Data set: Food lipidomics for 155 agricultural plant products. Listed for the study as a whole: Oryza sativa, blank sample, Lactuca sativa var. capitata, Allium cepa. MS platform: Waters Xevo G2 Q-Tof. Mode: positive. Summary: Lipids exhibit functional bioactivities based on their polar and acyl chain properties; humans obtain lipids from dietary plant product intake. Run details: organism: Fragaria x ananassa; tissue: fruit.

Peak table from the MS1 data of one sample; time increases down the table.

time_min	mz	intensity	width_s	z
5.36	395.364	7.9e2	3	-
5.36	650.606	4.4e2	5	-
5.36	922.731	4.0e2	3	-
5.36	874.617	2.9e2	2	-
5.36	685.192	2.6e2	5	-
5.36	925.693	2.2e2	4	-
5.37	684.209	9.7e2	6	-
5.37	657.607	3.6e2	6	-
5.37	823.712	3.2e2	2	-
5.37	371.313	3.1e2	4	-
5.37	712.513	2.4e2	4	-
5.37	787.607	6.9e2	7	-
5.37	680.619	6.9e2	4	-
5.37	690.500	6.1e2	3	-
5.37	551.510	3.1e2	5	-
5.37	279.164	2.8e2	5	-
5.37	922.711	2.6e2	4	-
5.37	761.615	2.2e2	5	-
5.38	340.294	3.3e2	4	-
5.39	577.521	8.9e2	5	-
5.39	149.022	7.7e2	14	-
5.39	577.499	7.7e2	4	-
5.39	761.587	6.3e2	7	-
5.39	744.580	4.2e2	4	-
5.39	790.634	2.4e2	3	-
5.40	626.574	1.0e3	2	1
5.40	577.513	9.6e2	7	-
5.40	858.625	8.7e2	3	1
5.40	170.129	8.6e2	4	-
5.40	859.740	2.6e2	3	-
5.40	641.578	2.4e2	4	-
5.41	851.674	6.6e2	3	-
5.41	855.670	4.7e2	2	-
5.41	841.654	4.7e2	8	-
5.41	690.513	3.9e2	1	-
5.41	762.601	3.7e2	3	-
5.41	156.136	3.3e2	2	-
5.41	573.491	3.2e2	4	-
5.41	887.736	3.2e2	2	-
5.41	664.637	3.1e2	5	-
5.41	682.578	2.8e2	4	-
5.41	864.691	2.6e2	2	-
5.42	640.589	1.0e3	4	-
5.42	502.431	7.8e2	5	-
5.42	842.634	4.6e2	5	-
5.42	125.107	3.6e2	8	-
5.42	843.649	2.5e2	5	-
5.42	170.126	7.5e2	11	-
5.42	171.150	6.7e2	5	-
5.42	669.603	6.5e2	2	-
5.42	129.102	3.5e2	4	-
5.42	743.592	2.5e2	2	-
5.43	638.585	8.7e2	2	-
5.43	682.607	5.5e2	3	-
5.43	757.540	3.2e2	1	-
5.43	712.496	3.2e2	2	-
5.43	151.122	2.9e2	2	-
5.43	850.676	1.0e3	3	-
5.43	809.675	9.4e2	5	-
5.43	714.500	7.3e2	1	-
5.43	338.341	7.1e2	1	-
5.43	802.660	6.1e2	5	1
5.43	815.639	5.4e2	4	-
5.43	665.624	4.7e2	1	-
5.43	666.642	4.0e2	3	-
5.43	778.546	3.4e2	5	-
5.43	894.720	2.7e2	1	-
5.43	575.509	2.6e2	3	-
5.43	639.619	8.6e2	4	-
5.43	147.929	8.5e2	2	-
5.43	617.502	4.3e2	3	-
5.44	976.748	1.0e3	4	1
5.44	850.657	1.0e3	3	-
5.44	926.730	5.6e2	3	-
5.44	451.444	3.5e2	2	-
5.44	114.089	3.2e2	2	-
5.44	830.657	2.2e2	2	-
5.44	171.145	5.1e2	2	-
5.44	832.689	4.6e2	1	-
5.44	802.647	3.6e2	2	-
5.44	167.033	3.5e2	2	-
5.44	566.538	2.7e2	3	-
5.45	849.667	9.4e2	4	-
5.45	664.628	6.2e2	3	-
5.45	816.662	4.9e2	3	-
5.45	128.105	5.3e2	7	-
5.45	886.757	3.2e2	2	-
5.45	552.440	2.5e2	2	-
5.45	627.568	2.5e2	2	-
5.45	142.119	2.2e2	2	-
5.46	994.790	2.6e2	3	-
5.46	789.609	2.4e2	3	-
5.46	781.565	6.7e2	3	-
5.46	111.088	4.7e2	2	-
5.46	710.465	3.3e2	2	-
5.46	626.564	2.8e2	2	-
5.46	712.482	2.6e2	2	-
5.46	155.110	2.3e2	2	-
5.46	640.580	1.0e3	3	-
5.46	188.957	8.1e2	9	-
5.46	114.087	4.2e2	1	-
5.46	864.634	3.9e2	4	-
5.46	338.337	2.8e2	3	-
5.47	653.572	4.9e2	5	-
5.47	199.170	2.2e2	3	-
5.47	832.705	2.2e2	2	-
5.47	840.654	8.3e2	2	-
5.47	653.591	2.8e2	2	-
5.47	688.475	2.6e2	2	-
5.48	714.517	7.4e2	3	-
5.48	190.954	6.7e2	3	-
5.48	788.617	6.7e2	3	-
5.48	552.430	4.1e2	3	1
5.48	561.499	3.8e2	2	-
5.48	451.456	2.7e2	2	-
5.48	1073.752	2.4e2	4	-
5.48	603.534	6.3e2	2	1
5.48	622.552	5.0e2	2	-
5.48	129.103	3.0e2	2	-
5.48	790.638	2.7e2	3	-
5.48	207.158	2.5e2	4	-
5.49	840.679	8.3e2	3	-
5.49	621.559	5.9e2	4	-
5.49	809.645	4.9e2	2	-
5.49	1073.702	3.7e2	2	-
5.49	659.484	3.0e2	1	-
5.49	885.572	2.9e2	2	-
5.49	339.289	9.4e2	5	-
5.49	652.546	7.8e2	3	-
5.49	190.957	7.5e2	3	-
5.49	666.583	3.3e2	2	-
5.49	885.738	3.2e2	2	-
5.49	842.692	2.7e2	4	-
5.50	841.665	8.8e2	8	-
5.50	716.524	5.9e2	6	-
5.50	578.520	4.9e2	5	-
5.50	694.599	4.3e2	4	-
5.50	563.506	4.2e2	3	-
5.50	561.491	1.0e3	2	-
5.50	624.247	4.7e2	3	-
5.50	761.599	4.1e2	3	-
5.50	715.509	3.7e2	2	-
5.50	864.683	3.2e2	6	-
5.50	716.510	2.9e2	7	-
5.50	169.131	1.0e3	6	-
5.50	1002.759	1.0e3	6	1
5.50	643.545	9.8e2	4	-
5.50	652.554	9.3e2	1	-
5.50	787.605	9.0e2	5	-
5.50	624.222	5.0e2	1	-
5.50	626.239	3.3e2	3	-
5.50	798.610	2.7e2	3	-
5.51	147.927	1.0e3	4	-
5.51	690.496	7.1e2	2	-
5.51	125.105	4.1e2	6	-
5.51	762.592	2.4e2	3	-
5.51	816.635	8.5e2	2	-
5.51	696.655	5.3e2	3	-
5.51	783.600	4.6e2	2	-
5.51	139.122	2.7e2	13	-
5.51	682.621	2.4e2	2	-
5.51	237.176	2.2e2	3	-
5.52	822.593	1.0e3	5	-
5.52	757.561	5.6e2	4	-
5.52	1019.787	3.8e2	2	-
5.52	183.147	3.7e2	4	-
5.52	694.586	3.5e2	2	-
5.52	976.729	3.1e2	5	-
5.52	814.638	8.5e2	3	-
5.52	171.145	6.3e2	3	-
5.52	301.219	5.4e2	1	-
5.52	149.020	5.3e2	3	-
5.52	770.644	4.0e2	5	-
5.52	183.144	3.9e2	5	-
5.52	709.607	3.3e2	2	-
5.52	710.617	3.1e2	3	-
5.52	199.173	2.8e2	4	-
5.52	563.493	2.5e2	3	-
5.53	129.100	5.7e2	5	-
5.53	667.591	3.3e2	8	-
5.53	207.161	2.2e2	4	-
5.54	621.549	7.2e2	7	-
5.54	427.377	5.1e2	8	-
5.54	882.689	4.8e2	4	-
5.54	659.510	3.5e2	4	-
5.54	622.540	2.9e2	3	-
5.54	114.089	2.7e2	8	-
5.55	778.526	3.5e2	5	-
5.55	625.229	3.4e2	3	-
5.55	1600.249	2.4e2	5	-
5.55	917.779	2.2e2	4	-
5.55	341.303	9.7e2	4	-
5.55	728.581	9.6e2	4	-
5.55	823.610	6.1e2	4	-
5.55	729.598	3.0e2	4	-
5.55	604.546	2.6e2	3	-
5.56	659.497	8.0e2	4	-
5.56	342.311	4.2e2	5	-
5.57	1024.771	4.6e2	5	-
5.57	682.613	3.8e2	4	-
